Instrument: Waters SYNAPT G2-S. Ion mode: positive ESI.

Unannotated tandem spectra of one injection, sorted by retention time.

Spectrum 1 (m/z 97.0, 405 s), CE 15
m/e       rel_int
84.7      50.0
84.7      68.0
78.1      78.0
75.5      90.0
69.8      71.9
66.6      100.0
65.8      32.0
61.3      44.0
53.8      34.0
53.3      52.0

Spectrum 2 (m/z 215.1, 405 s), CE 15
m/e       rel_int
215.1     42.6
201.0     63.7
172.1     100.0
163.4     78.7
147.1     76.6
136.9     46.8
136.9     31.9
114.0     68.1
74.9      36.2
71.2      51.1

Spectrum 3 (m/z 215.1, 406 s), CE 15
m/e       rel_int
215.1     18.4
215.1     88.5
204.8     32.6
202.1     51.2
199.0     62.8
190.9     100.0
171.0     67.4
140.9     65.1
136.9     60.4
121.1     58.2

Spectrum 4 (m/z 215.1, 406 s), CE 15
m/e       rel_int
215.1     80.9
198.7     62.1
191.6     68.9
168.8     86.2
126.6     89.6
118.9     89.6
117.6     67.2
113.0     62.1
107.3     100.0
72.8      67.1

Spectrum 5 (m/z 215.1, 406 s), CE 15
m/e       rel_int
215.1     40.8
187.0     42.7
148.3     75.5
100.5     100.0
92.9      46.9
60.3      29.8

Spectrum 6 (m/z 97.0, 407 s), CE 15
m/e       rel_int
82.4      74.4
80.8      100.0
78.9      43.6
78.4      51.3
70.1      84.6
64.4      46.2
62.4      77.0
60.1      87.2
55.9      38.5
54.6      69.2

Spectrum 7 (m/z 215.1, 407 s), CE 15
m/e       rel_int
215.1     100.0
168.0     30.4
134.1     15.9
131.0     39.0
118.9     13.9
115.1     27.1
114.0     17.8
110.6     23.8
85.0      28.4
55.9      17.2

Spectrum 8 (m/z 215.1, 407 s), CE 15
m/e       rel_int
215.1     100.0
215.1     57.5
187.6     21.3
171.9     25.5
122.9     20.2
118.9     87.3
116.1     16.0
116.1     31.6

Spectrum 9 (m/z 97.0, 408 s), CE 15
m/e       rel_int
94.2      35.2
91.3      41.9
88.7      38.9
82.8      77.8
80.3      31.1
65.5      100.0
57.3      36.4
57.2      38.9
50.9      41.9

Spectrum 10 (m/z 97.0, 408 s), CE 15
m/e       rel_int
81.8      65.9
79.8      17.4
65.4      14.2
65.3      100.0
62.2      22.5
60.9      28.4
60.5      15.6
59.5      13.5
56.6      15.6
50.5      17.7

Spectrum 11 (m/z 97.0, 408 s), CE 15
m/e       rel_int
84.9      62.3
67.7      100.0

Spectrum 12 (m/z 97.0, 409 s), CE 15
m/e       rel_int
97.2      100.0
88.5      20.4
82.8      36.5
66.4      16.1
61.2      35.5
57.4      20.4
55.8      25.8
51.5      45.2

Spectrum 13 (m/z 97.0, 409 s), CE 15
m/e       rel_int
83.9      50.5
66.7      88.4
66.5      100.0
61.0      47.4

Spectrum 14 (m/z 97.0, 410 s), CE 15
m/e       rel_int
95.0      46.7
91.7      26.7
73.5      32.0
69.9      20.0
67.1      60.0
65.1      100.0
64.9      21.3
64.9      22.7
64.8      20.0
55.4      42.7

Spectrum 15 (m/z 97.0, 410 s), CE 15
m/e       rel_int
95.2      12.4
88.8      20.5
79.3      12.4
78.0      22.4
62.1      13.7
59.9      26.7
57.5      100.0
57.1      12.3
56.1      18.0
51.4      23.6

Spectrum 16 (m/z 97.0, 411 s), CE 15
m/e       rel_int
90.4      65.1
88.8      70.2
83.6      37.6
83.1      49.1
80.2      43.7
57.8      43.8
54.8      77.7
52.3      60.2
51.5      38.6
51.2      100.0

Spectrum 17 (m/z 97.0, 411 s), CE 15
m/e       rel_int
92.9      100.0
84.8      29.2
84.4      44.6
80.8      27.7
77.5      47.7
66.2      46.1
61.9      81.5
60.0      53.5

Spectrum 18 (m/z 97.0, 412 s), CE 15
m/e       rel_int
90.6      26.4
81.2      26.4
68.9      100.0
66.7      22.2
59.6      40.3
56.5      52.8
53.5      48.6
51.0      70.8

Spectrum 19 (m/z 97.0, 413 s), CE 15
m/e       rel_int
92.7      21.9
82.5      43.8
82.1      100.0
76.8      34.4
72.6      53.1
70.5      48.4
67.7      29.7
67.1      25.0
66.8      25.0
51.2      35.9

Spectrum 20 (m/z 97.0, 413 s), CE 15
m/e       rel_int
60.0      100.0

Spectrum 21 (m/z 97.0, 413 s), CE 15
m/e       rel_int
77.7      24.2
72.2      22.7
63.1      42.4
62.4      24.2
62.1      100.0
59.6      24.2
57.2      93.9
53.3      39.4

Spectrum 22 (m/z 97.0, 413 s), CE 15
m/e       rel_int
71.0      100.0

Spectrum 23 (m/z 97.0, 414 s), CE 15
m/e       rel_int
95.4      100.0
90.1      46.3
89.8      68.2
80.1      43.9
79.1      34.1
77.0      34.1
56.5      39.0

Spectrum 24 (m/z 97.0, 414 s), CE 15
m/e       rel_int
61.6      100.0

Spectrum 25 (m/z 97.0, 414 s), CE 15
m/e       rel_int
85.4      83.6
73.2      86.9
68.0      63.5
65.3      93.1
60.0      63.5
57.9      85.8
51.6      100.0
51.2      60.2

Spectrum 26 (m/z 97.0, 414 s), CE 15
m/e       rel_int
75.4      100.0
67.5      50.0

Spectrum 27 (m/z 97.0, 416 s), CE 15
m/e       rel_int
95.1      100.0
86.0      46.1
76.5      52.2
69.3      38.5
69.0      82.5
67.1      28.2
64.9      41.0

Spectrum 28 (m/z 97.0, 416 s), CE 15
m/e       rel_int
51.1      100.0

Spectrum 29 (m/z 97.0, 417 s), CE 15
m/e       rel_int
92.0      11.7
83.0      11.7
79.6      11.9
78.1      22.2
71.1      15.9
66.1      100.0
62.5      21.4
52.6      22.1

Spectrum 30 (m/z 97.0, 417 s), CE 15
m/e       rel_int
95.3      100.0
86.5      36.7
77.6      18.2
70.2      20.1
66.5      23.7
60.2      20.2
52.2      17.4

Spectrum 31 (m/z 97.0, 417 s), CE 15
m/e       rel_int
96.8      100.0

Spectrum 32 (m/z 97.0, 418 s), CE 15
m/e       rel_int
87.4      96.0
84.0      46.9
82.7      71.9
77.4      46.9
76.9      100.0
60.8      50.0

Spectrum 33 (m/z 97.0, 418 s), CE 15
m/e       rel_int
96.4      100.0

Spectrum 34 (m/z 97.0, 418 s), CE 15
m/e       rel_int
89.7      36.7
82.7      87.7
80.6      40.8
72.3      32.6
68.9      100.0
67.9      95.9
61.7      38.8

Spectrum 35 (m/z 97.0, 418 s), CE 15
m/e       rel_int
81.6      100.0

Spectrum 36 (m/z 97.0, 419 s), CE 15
m/e       rel_int
91.4      12.7
90.1      11.6
83.8      25.9
76.2      19.6
73.7      15.9
73.0      11.6
70.0      100.0
69.1      13.2
60.8      16.4
51.0      16.4

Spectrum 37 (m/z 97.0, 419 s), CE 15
m/e       rel_int
97.0      16.3
61.7      100.0

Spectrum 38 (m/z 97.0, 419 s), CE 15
m/e       rel_int
93.3      38.6
87.6      93.0
87.3      33.3
84.8      31.6
78.6      100.0
72.7      24.6
65.5      68.4
65.1      26.3
62.1      26.3

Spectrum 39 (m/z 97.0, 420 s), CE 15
m/e       rel_int
84.5      81.8
82.1      90.9
65.0      100.0

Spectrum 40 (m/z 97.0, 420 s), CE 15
m/e       rel_int
82.6      12.1
75.2      12.9
69.3      100.0
67.9      8.1
64.3      27.8

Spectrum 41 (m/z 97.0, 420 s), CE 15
m/e       rel_int
94.7      49.2
86.3      31.9
74.9      100.0
73.8      78.3
62.0      20.3
54.1      27.5
50.1      26.1

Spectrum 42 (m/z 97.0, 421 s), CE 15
m/e       rel_int
94.1      29.8
87.1      100.0
84.1      34.3

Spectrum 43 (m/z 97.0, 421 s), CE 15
m/e       rel_int
67.6      100.0
52.5      44.3

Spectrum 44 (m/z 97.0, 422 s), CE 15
m/e       rel_int
82.7      37.5
82.6      31.2
78.0      43.8
66.0      81.2
53.0      31.2
50.6      100.0

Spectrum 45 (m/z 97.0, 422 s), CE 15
m/e       rel_int
78.6      88.0
50.7      100.0

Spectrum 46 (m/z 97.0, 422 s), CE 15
m/e       rel_int
93.8      42.3
91.8      21.1
85.9      100.0
71.6      44.7
62.3      42.3
58.7      22.5
56.4      45.1
54.4      21.1
54.1      19.7

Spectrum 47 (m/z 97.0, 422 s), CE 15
m/e       rel_int
95.6      100.0

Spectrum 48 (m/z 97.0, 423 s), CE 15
m/e       rel_int
93.7      45.7
90.3      60.0
88.0      45.7
85.0      54.3
84.8      28.6
83.8      40.0
81.0      100.0
70.0      44.3
68.1      41.4
51.7      50.0

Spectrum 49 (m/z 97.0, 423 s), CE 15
m/e       rel_int
76.8      100.0

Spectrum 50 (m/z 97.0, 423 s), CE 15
m/e       rel_int
91.3      41.2
75.6      20.6
72.9      22.1
68.9      25.2
67.4      22.9
63.4      11.5
63.3      22.8
62.3      26.0
61.0      28.8
58.7      100.0

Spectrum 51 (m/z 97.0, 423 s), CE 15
m/e       rel_int
84.1      71.9
84.1      100.0

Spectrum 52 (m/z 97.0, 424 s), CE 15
m/e       rel_int
84.6      77.8
81.0      25.9
77.6      38.0
76.3      91.6
72.6      28.5
71.3      43.2
64.4      53.6
61.7      100.0
51.7      32.8

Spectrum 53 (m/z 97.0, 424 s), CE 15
m/e       rel_int
97.2      100.0

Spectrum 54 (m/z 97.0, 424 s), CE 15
m/e       rel_int
92.6      39.7
90.3      55.6
86.6      100.0
84.7      31.7
76.4      58.5
75.7      36.4
64.4      58.7
58.4      63.5
53.7      31.7
50.2      95.3

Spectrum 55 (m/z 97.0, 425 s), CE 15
m/e       rel_int
92.2      46.7
89.7      35.5
86.1      44.2
85.3      66.7
77.3      42.2
57.6      42.2
55.8      100.0

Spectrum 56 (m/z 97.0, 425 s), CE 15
m/e       rel_int
80.7      93.3
65.1      100.0

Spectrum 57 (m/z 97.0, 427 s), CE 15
m/e       rel_int
88.5      75.3
81.1      100.0
80.8      35.8
67.6      59.3
66.2      24.7
62.0      64.2
56.3      22.2
55.6      87.6
54.5      35.8
53.9      22.2

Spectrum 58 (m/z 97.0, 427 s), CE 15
m/e       rel_int
95.1      39.2
94.5      21.6
87.7      37.8
79.4      20.3
70.6      27.0
62.0      37.8
60.0      47.3
58.1      32.4
55.4      32.4
53.5      100.0

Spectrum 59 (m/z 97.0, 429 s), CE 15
m/e       rel_int
92.0      84.6
89.5      28.6
87.9      87.9
85.7      38.5
74.4      54.9
73.5      28.6
71.9      33.0
64.8      54.9
55.1      100.0
55.1      28.6

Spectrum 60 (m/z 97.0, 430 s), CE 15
m/e       rel_int
93.3      36.8
64.6      100.0
52.0      25.3

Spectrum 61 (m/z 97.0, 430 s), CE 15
m/e       rel_int
94.1      25.0
90.4      100.0
89.3      53.4
83.1      33.0
82.3      38.6
71.4      21.6
65.8      28.4
63.1      20.4
56.2      25.0
54.2      27.3

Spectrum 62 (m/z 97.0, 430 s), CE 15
m/e       rel_int
91.3      65.4
76.5      70.9
72.6      55.3
71.0      38.5
69.5      57.2
59.6      55.8
55.5      100.0
55.4      38.0
52.0      43.9
51.2      73.1

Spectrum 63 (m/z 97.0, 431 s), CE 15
m/e       rel_int
94.9      100.0

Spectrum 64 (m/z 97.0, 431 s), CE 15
m/e       rel_int
92.1      43.3
88.0      33.3
83.4      35.5
80.5      100.0
66.7      34.1
60.5      32.2
59.8      18.3
55.5      73.3
55.3      35.5
51.2      18.9

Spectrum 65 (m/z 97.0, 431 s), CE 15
m/e       rel_int
76.9      100.0

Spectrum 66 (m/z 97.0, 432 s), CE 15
m/e       rel_int
86.4      11.5
78.7      12.1
78.3      14.8
70.6      100.0
68.5      23.6
63.4      48.9
60.1      21.4
57.9      29.1
55.3      17.0
52.7      13.7

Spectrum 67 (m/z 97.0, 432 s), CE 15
m/e       rel_int
83.7      100.0

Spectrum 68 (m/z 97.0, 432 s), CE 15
m/e       rel_int
87.0      24.6
63.1      100.0
58.0      62.3

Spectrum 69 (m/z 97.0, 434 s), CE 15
m/e       rel_int
94.5      14.4
89.9      19.3
89.7      100.0

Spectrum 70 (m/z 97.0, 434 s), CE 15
m/e       rel_int
54.0      100.0

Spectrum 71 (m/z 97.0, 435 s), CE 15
m/e       rel_int
72.6      100.0
71.6      42.8

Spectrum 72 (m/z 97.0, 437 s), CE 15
m/e       rel_int
63.5      100.0

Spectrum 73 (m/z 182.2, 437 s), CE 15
m/e       rel_int
182.2     76.1
161.8     76.7
139.4     53.4
112.7     29.0
90.0      44.9
86.4      45.5
78.7      39.2
61.9      32.4
54.5      36.9
50.9      100.0

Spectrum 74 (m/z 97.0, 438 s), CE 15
m/e       rel_int
64.3      63.9
63.7      100.0

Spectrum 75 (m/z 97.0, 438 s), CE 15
m/e       rel_int
79.6      100.0

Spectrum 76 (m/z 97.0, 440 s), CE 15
m/e       rel_int
62.8      100.0

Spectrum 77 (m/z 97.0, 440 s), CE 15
m/e       rel_int
83.6      24.6
83.5      100.0
77.8      68.4

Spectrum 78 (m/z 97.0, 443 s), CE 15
m/e       rel_int
77.8      11.1
73.8      100.0

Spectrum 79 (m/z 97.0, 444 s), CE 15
m/e       rel_int
81.7      100.0

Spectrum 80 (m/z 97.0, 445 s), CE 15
m/e       rel_int
56.2      51.3
56.1      100.0

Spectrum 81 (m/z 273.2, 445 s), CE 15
m/e       rel_int
273.2     57.7
271.1     8.8
209.1     4.3
205.1     9.2
190.0     5.5
185.8     100.0
132.9     7.9
118.4     16.2
79.1      9.1
78.0      6.1

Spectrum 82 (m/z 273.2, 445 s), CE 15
m/e       rel_int
273.2     100.0
242.1     3.8
220.4     4.2
201.9     4.7
191.9     5.5
173.9     6.6
172.9     8.3
159.0     6.8
134.9     6.6
113.0     3.8

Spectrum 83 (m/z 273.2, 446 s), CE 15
m/e       rel_int
273.2     100.0
268.1     15.0
259.2     27.1
256.3     37.9
203.7     66.1
89.3      31.9
88.4      18.7
85.9      17.1
85.1      21.9
51.1      21.7

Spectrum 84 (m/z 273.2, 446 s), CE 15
m/e       rel_int
273.2     100.0
244.4     8.8
232.4     8.0
225.7     20.6
221.1     10.3
207.0     12.3
202.2     14.5
172.9     20.6
129.9     8.3
128.9     17.8

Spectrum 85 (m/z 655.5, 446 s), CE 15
m/e       rel_int
655.7     31.9
630.2     38.5
604.2     36.3
571.4     100.0
542.3     69.2
280.9     78.1
137.9     32.1
81.2      46.0
68.2      33.8
55.5      37.7

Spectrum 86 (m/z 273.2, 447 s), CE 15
m/e       rel_int
273.2     100.0
260.7     5.7
250.0     5.6
247.4     10.6
235.3     6.6
176.9     6.4
156.3     6.6
150.9     4.3
141.1     8.4
132.9     5.7

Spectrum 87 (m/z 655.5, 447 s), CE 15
m/e       rel_int
649.8     72.4
639.1     99.1
633.3     82.8
599.8     69.8
570.8     69.8
512.5     60.4
451.0     62.1
348.3     54.3
295.7     100.0
67.6      100.0

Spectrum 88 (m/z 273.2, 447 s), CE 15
m/e       rel_int
273.2     100.0
224.8     1.9
179.8     4.1
174.0     5.3
173.9     2.1
156.9     4.7
132.9     10.3
130.1     2.2
128.1     4.7
127.9     3.5

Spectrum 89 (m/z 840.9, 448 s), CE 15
m/e       rel_int
840.6     57.2
825.4     68.4
824.9     71.4
818.8     48.4
796.8     58.3
796.3     55.0
794.5     70.8
776.6     49.3
773.9     100.0
668.2     70.0

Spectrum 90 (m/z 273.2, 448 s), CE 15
m/e       rel_int
273.2     82.1
192.2     12.5
191.9     7.0
172.9     7.8
156.6     4.9
153.9     4.9
145.2     10.5
110.5     100.0
110.4     17.0
87.5      12.1

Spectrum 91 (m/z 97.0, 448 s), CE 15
m/e       rel_int
79.8      18.3
54.7      100.0

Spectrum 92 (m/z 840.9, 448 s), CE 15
m/e       rel_int
835.3     59.0
834.1     90.4
826.8     78.9
813.4     80.8
810.4     73.5
807.3     100.0
699.4     85.0
686.9     75.6
129.1     74.7
120.1     63.9

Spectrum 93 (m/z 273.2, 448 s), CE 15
m/e       rel_int
273.2     100.0
237.4     11.4
214.9     5.0
212.6     4.6
198.9     4.6
189.0     5.6
173.9     11.9
172.0     7.3
165.5     6.9
146.9     11.7

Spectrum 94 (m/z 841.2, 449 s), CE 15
m/e       rel_int
835.0     62.7
828.4     51.6
812.3     65.7
802.7     61.2
799.7     54.0
799.2     100.0
793.8     39.1
776.2     40.6
701.5     40.6
52.0      69.6

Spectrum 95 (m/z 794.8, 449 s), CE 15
m/e       rel_int
792.9     88.6
788.2     62.3
783.7     58.1
783.1     100.0
780.1     68.8
737.4     52.3
717.4     51.4
129.1     56.3
120.1     55.0
86.1      55.6

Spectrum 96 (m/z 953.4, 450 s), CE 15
m/e       rel_int
953.5     100.0
953.3     44.2
953.2     37.2
951.5     16.3
951.3     16.7
950.6     18.8
946.5     15.4
945.5     15.1
824.5     23.0
717.9     16.1

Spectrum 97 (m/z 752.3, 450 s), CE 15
m/e       rel_int
749.5     100.0
737.9     55.1
717.4     56.5
680.7     45.1
672.6     62.6
580.8     56.2
550.3     44.0
120.1     42.1
104.1     67.9
84.1      66.0

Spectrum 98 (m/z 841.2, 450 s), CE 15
m/e       rel_int
841.3     95.5
841.1     76.0
838.3     76.3
830.1     66.7
829.3     61.1
825.0     60.4
801.9     76.8
722.6     70.1
699.4     64.2
129.1     100.0

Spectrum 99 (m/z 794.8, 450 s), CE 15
m/e       rel_int
795.2     59.3
794.8     71.9
794.8     54.5
784.0     100.0
779.7     59.2
756.1     53.2
718.4     56.9
717.4     86.5
699.4     51.5
86.1      51.5

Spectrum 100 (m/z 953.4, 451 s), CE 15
m/e       rel_int
953.7     32.8
953.5     74.9
953.4     100.0
953.1     26.9
948.6     34.1
946.2     23.2
933.0     19.8
895.7     19.7
825.0     24.5
129.1     19.9

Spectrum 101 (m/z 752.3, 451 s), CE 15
m/e       rel_int
749.2     39.0
747.0     35.2
717.9     43.6
717.4     39.3
670.2     35.3
651.0     39.5
129.1     73.1
86.1      45.7
84.1      100.0
84.0      52.3

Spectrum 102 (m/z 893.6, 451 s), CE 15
m/e       rel_int
894.0     75.5
893.9     86.7
893.8     74.6
893.8     100.0
883.0     67.9
882.5     47.4
861.0     58.6
843.2     48.4
825.0     50.4
748.2     73.1

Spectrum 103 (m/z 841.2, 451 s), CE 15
m/e       rel_int
841.6     70.8
841.4     100.0
841.4     71.7
841.3     70.8
839.3     62.2
839.1     75.0
824.5     74.3
823.8     56.5
717.9     71.6
129.1     77.0

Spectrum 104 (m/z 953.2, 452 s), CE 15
m/e       rel_int
953.6     52.2
953.5     100.0
953.4     69.5
953.2     64.6
953.1     25.6
951.3     33.8
947.9     17.3
942.1     24.8
927.7     18.2
900.0     15.2

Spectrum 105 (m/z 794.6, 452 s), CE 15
m/e       rel_int
792.7     71.8
792.6     50.0
791.7     50.4
717.9     65.3
717.4     100.0
574.9     59.6
129.1     94.5
120.1     56.4
84.1      62.0
84.0      45.1

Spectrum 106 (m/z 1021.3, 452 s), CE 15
m/e       rel_int
1021.5    100.0
1021.4    64.9
1021.3    40.9
1021.1    10.8
1018.8    17.5
1015.2    11.5
1011.0    9.6
951.7     18.8
824.5     11.7
161.7     8.6

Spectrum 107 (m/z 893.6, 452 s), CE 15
m/e       rel_int
894.0     100.0
893.8     72.9
893.6     57.6
890.8     37.4
882.2     44.0
879.6     46.3
876.7     32.9
824.5     35.6
717.4     49.0
129.1     43.9

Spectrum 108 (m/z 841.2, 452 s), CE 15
m/e       rel_int
841.6     68.9
841.2     82.3
839.3     100.0
839.1     71.3
838.4     83.7
837.5     62.4
717.9     69.7
717.4     79.8
699.3     72.4
84.1      64.4

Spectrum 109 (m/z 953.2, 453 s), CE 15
m/e       rel_int
953.6     51.8
953.5     95.9
953.4     100.0
953.3     62.3
953.2     41.2
952.9     15.7
950.1     20.7
936.4     13.0
923.4     16.1
575.4     12.6

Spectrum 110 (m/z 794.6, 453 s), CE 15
m/e       rel_int
794.7     52.1
790.9     72.2
773.0     69.1
717.9     72.9
717.4     59.6
659.7     50.2
129.1     100.0
120.1     64.2
86.1      53.5
84.1      55.9

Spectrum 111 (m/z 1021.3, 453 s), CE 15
m/e       rel_int
1021.7    36.7
1021.5    96.0
1021.5    100.0
1021.4    96.2
1021.2    73.8
1021.1    20.4
1019.6    13.2
932.7     16.2
825.0     13.7
824.5     12.1

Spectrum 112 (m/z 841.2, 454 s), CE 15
m/e       rel_int
841.5     66.9
841.0     67.4
839.3     91.6
838.4     87.3
824.5     82.0
717.4     100.0
699.1     66.7
129.1     83.3
120.1     72.6
86.1      67.4

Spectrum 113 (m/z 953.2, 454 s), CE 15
m/e       rel_int
953.6     100.0
953.5     99.5
953.4     73.3
953.2     56.1
949.2     19.3
933.0     16.7
825.5     15.4
824.5     18.5
717.4     16.2
86.1      14.9

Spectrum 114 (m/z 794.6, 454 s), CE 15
m/e       rel_int
794.3     86.7
792.6     56.0
773.9     90.1
739.7     59.7
717.9     87.4
717.4     100.0
695.4     94.4
693.0     59.0
129.1     88.1
84.1      73.1

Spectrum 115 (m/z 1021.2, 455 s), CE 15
m/e       rel_int
1021.5    100.0
1021.4    90.3
1021.3    46.9
1021.2    24.2
1019.5    11.5
1019.1    9.2
1018.6    9.3
1009.2    8.4
1008.0    11.0
987.6     8.5

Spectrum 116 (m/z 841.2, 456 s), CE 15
m/e       rel_int
841.5     57.7
841.4     56.9
841.3     49.7
839.2     47.6
830.8     62.7
825.0     64.0
824.5     51.7
717.9     100.0
699.4     45.7
129.1     96.4

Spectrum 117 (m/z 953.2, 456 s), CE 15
m/e       rel_int
953.6     70.8
953.5     100.0
953.4     29.7
953.3     83.9
953.2     42.8
951.5     14.6
935.7     16.5
844.8     16.7
825.0     22.3
824.5     19.0

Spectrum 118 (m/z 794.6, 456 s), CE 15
m/e       rel_int
792.8     65.8
790.3     45.1
786.9     42.1
785.6     48.1
717.9     87.5
717.4     100.0
129.1     74.3
120.1     41.0
86.1      39.5
84.1      42.7
